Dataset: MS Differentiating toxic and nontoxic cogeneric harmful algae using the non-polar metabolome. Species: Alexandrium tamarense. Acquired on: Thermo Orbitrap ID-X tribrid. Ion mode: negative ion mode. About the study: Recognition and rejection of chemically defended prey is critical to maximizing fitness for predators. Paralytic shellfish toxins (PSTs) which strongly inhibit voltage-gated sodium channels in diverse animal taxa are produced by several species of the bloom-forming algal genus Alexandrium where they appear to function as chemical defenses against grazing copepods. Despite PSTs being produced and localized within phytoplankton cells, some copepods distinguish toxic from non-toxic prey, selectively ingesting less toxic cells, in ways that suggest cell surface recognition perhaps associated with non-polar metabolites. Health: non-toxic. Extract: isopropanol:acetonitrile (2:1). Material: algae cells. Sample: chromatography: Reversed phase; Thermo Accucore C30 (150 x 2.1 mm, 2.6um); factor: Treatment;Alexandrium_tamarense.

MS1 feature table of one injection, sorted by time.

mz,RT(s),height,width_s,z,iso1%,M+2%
1617.141,219,1.2e5,3,1,83,-
821.589,219,1.2e5,4,1,40,-
985.502,219,1.1e5,4,-,-,-
1590.093,219,1.1e5,3,1,109,-
789.533,219,9.6e4,8,-,-,-
1521.070,219,9.5e4,3,1,85,-
505.011,219,8.6e4,40,-,-,-
1748.107,219,8.0e4,3,1,114,-
864.546,219,3.4e5,6,-,-,-
759.482,219,3.3e5,4,1,37,39
883.488,219,3.1e5,3,1,56,-
660.461,219,1.9e5,4,1,28,-
902.586,219,1.8e5,4,1,60,-
786.501,219,1.2e5,3,-,-,-
231.932,219,1.1e5,7,-,-,-
1633.079,219,1.0e5,4,1,91,-
1051.490,219,9.0e4,5,1,78,-
467.014,219,7.6e4,16,-,-,-
1017.577,220,4.3e5,4,1,66,22
910.536,220,1.4e5,6,1,67,-
696.542,220,1.4e5,5,1,50,-
433.263,220,1.3e5,3,-,-,-
986.505,220,1.2e5,5,1,43,-
971.554,220,8.8e4,4,-,-,-
853.563,220,7.7e4,2,-,-,-
727.516,220,7.6e4,8,-,-,-
919.558,220,4.5e5,4,1,58,18
701.500,220,3.7e5,12,1,38,-
933.567,220,2.8e5,5,1,39,-
786.529,220,2.3e5,4,1,39,-
801.516,220,1.8e5,4,1,65,-
662.500,220,1.8e5,4,1,47,-
633.429,220,1.6e5,3,-,-,-
679.458,220,1.4e5,2,-,-,-
467.422,220,1.2e5,3,-,-,-
358.994,220,1.1e5,19,-,-,-
907.591,220,8.1e4,3,-,-,-
723.465,221,3.0e5,4,1,60,-
821.553,221,2.7e5,5,1,69,-
1259.701,221,2.2e5,6,1,77,31
722.469,221,1.0e5,3,-,-,-
867.530,222,4.3e5,5,1,56,-
958.612,222,2.0e5,6,1,37,-
1045.576,222,1.4e5,4,1,84,-
897.642,222,1.3e5,5,1,57,-
862.567,222,1.1e5,4,1,54,-
897.589,222,1.0e5,3,-,-,-
700.492,222,9.0e4,5,-,-,-
949.534,222,8.7e4,8,-,-,-
264.991,222,8.5e4,10,-,-,-
351.008,222,8.4e4,5,-,-,-
293.176,222,2.3e5,8,-,-,-
913.498,222,1.4e5,3,1,65,-
720.448,222,1.3e5,5,-,-,-
1093.302,222,1.2e5,4,-,-,-
391.001,222,1.1e5,16,-,-,-
455.422,222,1.0e5,4,-,-,-
483.009,222,7.9e4,12,-,-,-
816.563,223,3.8e5,2,1,52,-
693.429,223,3.0e5,4,1,43,39
345.104,223,1.9e5,7,-,-,-
788.532,223,1.8e5,4,-,-,-
1361.919,223,1.7e5,4,1,99,70
373.010,223,1.4e5,19,-,-,-
845.542,223,1.2e5,6,-,-,-
308.998,223,1.2e5,14,-,-,-
778.493,223,1.0e5,2,-,-,-
1031.561,223,1.0e5,6,-,-,-
806.498,223,9.4e4,6,1,54,-
451.039,223,7.9e4,14,-,-,-
299.099,223,4.7e5,7,-,-,-
863.601,223,4.3e5,6,1,62,23
823.569,223,3.1e5,6,1,51,-
815.453,223,2.5e5,4,1,70,-
664.516,223,2.3e5,4,1,46,-
159.975,223,1.3e5,7,-,-,-
355.019,223,1.2e5,16,-,-,-
1029.509,223,1.1e5,8,1,70,-
469.030,223,9.7e4,16,-,-,-
811.497,223,9.3e4,8,1,60,-
419.032,223,9.2e4,11,-,-,-
619.020,223,8.2e4,8,-,-,-
440.998,223,8.1e4,18,-,-,-
651.026,223,7.7e4,12,-,-,-
814.457,223,7.6e4,3,-,-,-
686.476,224,3.0e5,5,1,48,-
695.526,224,2.7e5,3,1,48,-
569.022,224,9.0e4,9,-,-,-
937.534,224,8.7e4,3,-,-,-
732.503,224,8.6e4,4,-,-,-
565.360,224,8.1e4,2,-,-,-
1239.652,224,4.7e5,4,1,68,32
967.508,224,4.0e5,4,1,77,-
968.684,224,1.5e5,6,1,44,-
843.582,224,1.4e5,5,-,-,-
259.002,224,1.1e5,13,-,-,-
1081.502,224,8.8e4,3,-,-,-
579.026,224,8.6e4,14,-,-,-
1307.639,224,8.1e4,3,1,84,-
861.498,225,2.2e5,4,1,53,-
